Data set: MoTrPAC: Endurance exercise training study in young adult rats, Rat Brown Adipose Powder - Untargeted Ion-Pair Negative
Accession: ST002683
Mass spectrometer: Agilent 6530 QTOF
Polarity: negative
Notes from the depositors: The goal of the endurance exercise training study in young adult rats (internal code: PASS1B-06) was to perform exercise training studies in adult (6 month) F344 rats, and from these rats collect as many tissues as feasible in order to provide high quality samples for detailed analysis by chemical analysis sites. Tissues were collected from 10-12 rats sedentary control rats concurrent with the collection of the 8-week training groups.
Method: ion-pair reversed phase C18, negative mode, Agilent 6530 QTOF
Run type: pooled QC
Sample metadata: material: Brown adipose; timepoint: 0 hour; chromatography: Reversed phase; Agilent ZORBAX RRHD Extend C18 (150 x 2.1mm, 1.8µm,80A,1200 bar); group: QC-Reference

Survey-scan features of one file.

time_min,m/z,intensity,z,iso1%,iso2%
0.25,980.018,4.2e5,1,23,4
0.25,982.992,1.2e5,1,21,-
0.25,955.972,2.6e4,-,-,-
0.25,966.001,1.2e4,-,-,-
0.25,1037.931,1.2e4,1,36,-
0.25,957.970,9.5e3,-,-,-
0.26,310.203,1.4e4,1,33,-
0.96,116.929,1.2e4,-,-,-
1.01,545.001,1.9e4,1,22,-
1.01,143.990,1.5e4,-,-,-
1.01,644.978,8.1e3,-,-,-
1.03,627.001,2.2e4,-,-,-
1.03,529.026,2.0e4,-,-,-
1.03,854.984,2.0e4,-,-,-
1.03,791.003,1.8e4,1,29,-
1.03,772.983,1.7e4,-,-,-
1.03,690.981,1.6e4,-,-,-
1.03,873.003,1.5e4,1,33,25
1.03,724.978,1.2e4,1,22,72
1.03,870.958,1.2e4,-,-,-
1.03,1182.989,1.1e4,-,-,-
1.03,1037.001,1.1e4,-,-,-
1.03,642.976,9.7e3,-,-,-
1.03,970.979,9.2e3,-,-,-
1.03,537.004,8.1e3,-,-,-
1.03,1118.998,7.8e3,-,-,-
1.04,797.024,1.7e5,-,-,-
1.04,961.025,7.7e4,1,30,-
1.04,634.024,5.0e4,-,-,-
1.04,716.025,4.8e4,-,-,-
1.04,978.002,3.4e4,-,-,-
1.04,1125.026,3.0e4,1,36,-
1.04,880.028,2.8e4,-,-,-
1.04,896.999,2.4e4,-,-,-
1.04,1044.028,1.5e4,-,-,-
1.06,648.995,3.1e5,1,19,12
1.06,566.994,3.0e5,1,17,11
1.06,141.015,3.0e5,1,5,-
1.06,305.017,2.4e5,1,9,2
1.06,484.993,2.0e5,1,15,10
1.06,223.015,8.4e4,1,8,-
1.06,59.014,4.6e4,-,-,-
1.06,388.021,3.9e4,1,28,-
1.08,746.970,2.1e5,1,20,20
1.08,664.969,1.9e5,1,21,19
1.08,828.971,1.8e5,1,22,20
1.08,910.972,1.6e5,1,26,20
1.08,582.967,1.5e5,1,15,18
1.08,402.991,1.5e5,1,11,10
1.08,762.943,8.9e4,-,-,-
1.08,844.944,8.8e4,1,24,-
1.08,926.946,8.5e4,-,-,-
1.08,1008.947,8.2e4,1,32,-
1.08,500.966,7.7e4,-,-,-
1.08,1090.948,7.1e4,1,36,-
1.08,680.942,6.3e4,-,-,-
1.08,320.990,5.5e4,1,10,-
1.08,993.976,3.9e4,1,75,20
1.08,598.940,3.8e4,-,-,-
1.08,1024.921,3.6e4,-,-,-
1.08,418.965,3.6e4,1,14,-
1.08,928.945,2.8e4,-,-,-
1.08,764.942,2.3e4,1,24,-
1.08,1076.976,2.2e4,1,27,13
1.08,516.939,1.5e4,-,-,-
1.08,696.915,1.3e4,-,-,-
1.08,1026.920,1.3e4,-,-,-
1.08,600.940,1.0e4,-,-,-
1.08,984.986,9.7e3,1,57,-
1.08,1000.961,8.0e3,1,55,-
1.08,780.915,7.9e3,-,-,-
1.09,730.997,3.0e5,1,20,-
1.09,1074.975,1.0e5,-,-,-
1.09,1156.975,7.5e4,1,35,23
1.09,1141.002,5.9e4,-,-,-
1.09,814.001,4.8e4,1,60,13
1.09,778.917,2.4e4,-,-,-
1.09,502.965,1.3e4,-,-,-
1.09,1197.978,1.2e4,-,-,-
1.09,1189.976,1.2e4,1,65,-
1.09,1025.985,1.1e4,-,-,-
1.09,1066.987,1.1e4,1,55,-
1.09,1157.480,9.2e3,1,47,-
1.09,733.998,8.2e3,-,-,-
1.09,1132.946,8.0e3,-,-,-
1.11,156.988,7.8e3,-,-,-
1.13,716.035,4.7e4,-,-,-
1.13,388.026,3.7e4,1,20,-
1.13,306.024,2.4e4,-,-,-
1.14,961.038,8.2e4,-,-,-
1.14,634.033,5.2e4,-,-,-
1.14,880.039,3.1e4,-,-,-
1.14,979.000,2.4e4,-,-,-
1.14,1034.969,1.7e4,1,37,-
1.14,1183.005,1.4e4,-,-,-
1.14,1116.972,1.4e4,1,46,-
1.14,1143.001,1.2e4,-,-,-
1.14,963.022,8.9e3,-,-,-
1.16,690.993,3.7e4,-,-,-
1.16,772.994,3.5e4,-,-,-
1.16,675.020,3.4e4,-,-,-
1.16,593.017,3.4e4,-,-,-
1.16,854.999,3.2e4,1,25,-
1.16,757.022,3.1e4,-,-,-
1.16,608.992,2.9e4,-,-,-
1.16,937.002,2.6e4,-,-,-
1.16,839.025,2.5e4,-,-,-
1.16,870.973,2.0e4,-,-,-
1.16,921.025,1.9e4,-,-,-
1.16,788.969,1.9e4,-,-,-
1.16,952.965,1.8e4,-,-,-
1.16,706.967,1.7e4,-,-,-
1.16,624.965,1.3e4,-,-,-
1.16,619.016,1.0e4,-,-,-
1.16,701.017,9.4e3,-,-,-
1.16,627.013,9.2e3,-,-,-
1.16,542.963,8.7e3,-,-,-
1.16,537.014,8.7e3,-,-,-
1.16,759.035,8.5e3,-,-,-
1.16,455.010,8.1e3,-,-,-
1.18,511.015,3.0e4,-,-,-
1.18,526.989,2.3e4,-,-,-
1.18,143.991,2.2e4,-,-,-
1.18,347.010,1.9e4,-,-,-
1.18,480.984,1.6e4,-,-,-
1.18,463.010,1.3e4,-,-,-
1.18,545.012,1.1e4,-,-,-
1.18,562.986,1.0e4,-,-,-
1.18,381.008,9.5e3,-,-,-
1.18,642.990,9.3e3,-,-,-
1.18,444.986,8.9e3,-,-,-
1.18,644.987,8.6e3,-,-,-
1.18,127.001,8.4e3,-,-,-
1.19,217.003,1.6e4,-,-,-
1.19,299.005,1.0e4,-,-,-
1.19,234.976,9.8e3,-,-,-
1.19,116.928,8.4e3,-,-,-
1.21,359.119,1.0e4,-,-,-
1.23,179.056,3.6e4,1,10,-
1.23,104.036,2.4e4,-,-,-
1.23,131.046,1.4e4,-,-,-
1.23,331.128,1.4e4,-,-,-
1.23,239.078,1.3e4,-,-,-
1.23,361.138,9.8e3,-,-,-
1.24,145.062,8.5e4,1,7,-
1.24,316.117,4.2e4,1,11,-
1.24,402.165,3.3e4,1,18,-
1.24,242.080,2.3e4,-,-,-
1.24,638.212,2.1e4,-,-,-
1.24,214.049,1.3e4,-,-,-
1.24,410.127,8.3e3,-,-,-
1.26,381.110,1.5e5,1,14,6
1.26,631.139,6.5e4,1,21,-
1.26,506.124,3.2e4,1,19,12
1.26,763.227,2.0e4,1,26,16
1.26,888.240,1.7e4,-,-,-
1.26,1013.254,1.3e4,1,39,-
1.26,1138.269,1.0e4,1,31,28
1.26,271.004,9.3e3,-,-,-
1.26,589.093,8.3e3,-,-,-
1.28,124.008,3.4e5,1,3,4
1.28,499.051,7.4e4,1,13,20
1.28,249.022,6.7e4,1,8,-
1.28,756.153,4.4e4,-,-,-
1.28,749.080,3.9e4,1,21,31
1.28,624.066,3.7e4,1,18,27
1.28,881.167,3.4e4,1,28,28
1.28,874.095,3.3e4,1,26,42
1.28,79.958,2.3e4,-,-,-
1.28,1006.182,2.2e4,1,34,37
1.28,1131.196,2.0e4,1,37,41
1.28,999.109,1.9e4,1,24,40
1.28,111.948,1.7e4,-,-,-
1.28,325.126,1.2e4,1,15,-
1.28,758.152,1.2e4,-,-,-
1.29,630.122,2.1e4,-,-,-
1.29,278.982,2.0e4,1,18,-
1.29,505.107,1.5e4,-,-,-
1.29,755.134,1.2e4,-,-,-
1.29,880.150,1.2e4,-,-,-
1.29,637.191,1.1e4,-,-,-
1.31,636.172,9.7e3,-,-,-
1.33,88.041,1.8e4,-,-,-
1.33,118.052,1.2e4,-,-,-
1.33,310.127,1.2e4,-,-,-
1.33,387.166,1.0e4,-,-,-
1.34,367.107,5.3e4,1,13,-
1.34,366.110,1.4e4,-,-,-
1.36,114.056,1.2e4,-,-,-
1.38,341.109,1.2e4,1,12,-
1.39,173.093,1.5e4,-,-,-
1.41,242.079,2.2e4,-,-,-
1.41,323.078,1.1e4,-,-,-
1.41,78.960,1.1e4,-,-,-
1.41,168.043,1.0e4,-,-,-
1.43,116.072,3.6e4,1,6,-
1.43,140.012,2.5e4,-,-,-
1.43,299.137,1.1e4,-,-,-
1.43,198.075,8.6e3,-,-,-
1.44,279.074,9.3e3,1,27,-
